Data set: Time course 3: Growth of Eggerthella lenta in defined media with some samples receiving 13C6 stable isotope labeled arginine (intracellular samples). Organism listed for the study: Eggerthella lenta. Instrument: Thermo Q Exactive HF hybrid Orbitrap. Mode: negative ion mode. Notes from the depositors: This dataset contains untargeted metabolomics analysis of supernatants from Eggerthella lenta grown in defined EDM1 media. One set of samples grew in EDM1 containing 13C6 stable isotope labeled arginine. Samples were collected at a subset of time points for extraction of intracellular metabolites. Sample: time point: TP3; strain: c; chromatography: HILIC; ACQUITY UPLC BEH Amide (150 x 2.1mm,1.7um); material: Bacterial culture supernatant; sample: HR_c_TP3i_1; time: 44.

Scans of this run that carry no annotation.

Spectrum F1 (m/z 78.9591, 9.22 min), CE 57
78.9591:999 62.9641:6

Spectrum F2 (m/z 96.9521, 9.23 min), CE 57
78.9591:999

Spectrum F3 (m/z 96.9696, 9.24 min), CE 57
78.9591:999 96.9697:113

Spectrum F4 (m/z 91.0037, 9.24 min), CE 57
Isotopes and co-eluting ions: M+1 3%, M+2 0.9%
83.9799:999 73.8987:865 57.5604:863

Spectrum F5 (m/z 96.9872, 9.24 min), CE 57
78.9591:999

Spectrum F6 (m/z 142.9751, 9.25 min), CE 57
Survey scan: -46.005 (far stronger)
90.0621:999 125.1121:942 86.9007:937 66.0431:916 122.8722:880 130.8294:870 64.0008:867 85.8732:864 52.0498:853 65.0121:851 97.1182:848 77.0261:844 59.0339:839 114.0487:826 84.0140:801 108.9199:798 84.0049:779 111.1090:773 111.0144:754 111.1251:717 87.0691:709

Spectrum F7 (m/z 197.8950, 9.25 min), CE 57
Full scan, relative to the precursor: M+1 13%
197.8952:999 78.9591:665 117.9287:56

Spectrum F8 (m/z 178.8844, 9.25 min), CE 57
78.9591:999 80.9633:55

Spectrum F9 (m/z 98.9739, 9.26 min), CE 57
80.9634:999 78.9591:367 98.9740:165

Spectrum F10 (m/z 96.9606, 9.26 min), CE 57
78.9591:999

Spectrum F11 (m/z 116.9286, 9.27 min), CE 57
73.0295:999 116.9286:853 99.9258:580 99.0086:84

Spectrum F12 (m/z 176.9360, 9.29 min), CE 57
78.9591:999 176.9359:165 158.9254:145

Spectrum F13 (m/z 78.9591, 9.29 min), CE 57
78.9591:999 62.9640:7

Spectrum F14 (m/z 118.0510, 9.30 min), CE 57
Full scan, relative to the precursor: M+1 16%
100.9259:999 74.0248:849 72.0093:635 74.0330:301

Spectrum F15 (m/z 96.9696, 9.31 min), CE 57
78.9591:999 96.9696:149

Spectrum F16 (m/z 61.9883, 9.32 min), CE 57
61.9883:999

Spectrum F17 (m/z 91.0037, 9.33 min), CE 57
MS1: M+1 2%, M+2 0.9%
87.5361:999 65.1772:850

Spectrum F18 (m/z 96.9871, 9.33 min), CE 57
78.9591:999

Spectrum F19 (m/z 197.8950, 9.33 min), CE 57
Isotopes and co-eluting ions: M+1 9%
197.8952:999 78.9591:721 117.9286:65 100.9260:33

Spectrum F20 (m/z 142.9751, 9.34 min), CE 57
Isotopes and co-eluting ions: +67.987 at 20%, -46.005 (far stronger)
104.8317:999 62.3100:924 104.9079:918 58.0417:750

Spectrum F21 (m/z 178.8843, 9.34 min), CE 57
78.9591:999

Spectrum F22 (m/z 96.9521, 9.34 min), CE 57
78.9591:999

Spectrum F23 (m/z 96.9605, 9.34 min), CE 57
78.9591:999

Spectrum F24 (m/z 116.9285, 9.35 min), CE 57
116.9285:999 73.0295:719 99.9258:606 99.0090:66

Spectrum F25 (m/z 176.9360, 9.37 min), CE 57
78.9591:999 158.9255:155 176.9360:154

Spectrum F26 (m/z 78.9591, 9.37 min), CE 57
78.9591:999 62.9640:7

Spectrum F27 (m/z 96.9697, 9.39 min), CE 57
78.9591:999 96.9696:132

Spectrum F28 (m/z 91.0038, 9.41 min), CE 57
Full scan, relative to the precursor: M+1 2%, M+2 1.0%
67.7077:999 91.0004:968

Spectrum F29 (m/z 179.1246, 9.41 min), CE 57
136.0994:999 179.1246:70

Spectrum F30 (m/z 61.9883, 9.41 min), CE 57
61.9883:999

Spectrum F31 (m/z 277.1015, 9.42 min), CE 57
96.9697:999 78.9591:864

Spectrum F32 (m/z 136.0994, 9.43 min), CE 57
136.0994:999 87.0752:19 118.0886:17 89.0913:12

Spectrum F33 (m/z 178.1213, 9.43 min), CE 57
136.0994:999 135.0962:105

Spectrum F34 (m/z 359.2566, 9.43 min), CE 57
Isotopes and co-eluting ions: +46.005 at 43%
179.1246:999 136.0994:954

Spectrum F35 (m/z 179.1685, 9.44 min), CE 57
136.0994:999

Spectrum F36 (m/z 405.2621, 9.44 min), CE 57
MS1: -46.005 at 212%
179.1245:999 136.0993:508 188.8353:40

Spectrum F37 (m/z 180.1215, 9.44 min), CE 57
136.0994:999 137.0965:861 138.1037:239 180.1207:230 137.1051:137 163.0940:59

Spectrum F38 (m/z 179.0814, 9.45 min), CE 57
136.0994:999 162.0980:43

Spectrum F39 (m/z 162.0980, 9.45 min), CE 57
162.0982:999 119.0729:653 115.0887:52 117.1048:40 74.0159:30 70.0404:29 131.0772:29 54.9910:27

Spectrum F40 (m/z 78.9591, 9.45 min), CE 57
78.9591:999 62.9640:8

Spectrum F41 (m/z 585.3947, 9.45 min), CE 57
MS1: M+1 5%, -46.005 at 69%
179.1246:999 136.0993:507 359.2563:268

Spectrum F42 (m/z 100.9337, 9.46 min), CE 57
99.9259:999 100.9261:40 99.9459:17 100.9337:15

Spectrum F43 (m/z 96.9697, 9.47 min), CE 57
78.9591:999 96.9697:125

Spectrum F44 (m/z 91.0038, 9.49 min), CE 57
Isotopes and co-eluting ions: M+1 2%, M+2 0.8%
82.4511:999 70.4657:964 51.9360:941 56.4596:854

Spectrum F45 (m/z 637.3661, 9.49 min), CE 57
96.9697:999 78.9591:851 277.1017:792

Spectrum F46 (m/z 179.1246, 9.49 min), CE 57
136.0994:999 179.1246:135 162.0979:43

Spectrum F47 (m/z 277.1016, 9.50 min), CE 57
96.9697:999 78.9591:781

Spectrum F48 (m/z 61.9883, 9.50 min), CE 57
61.9883:999

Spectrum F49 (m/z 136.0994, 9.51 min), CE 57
136.0994:999 93.0344:26 104.9046:17

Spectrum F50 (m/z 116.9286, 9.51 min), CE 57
116.9286:999 99.9259:728 73.0295:287 100.9260:31

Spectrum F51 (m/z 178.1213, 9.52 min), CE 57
136.0994:999 135.0961:104
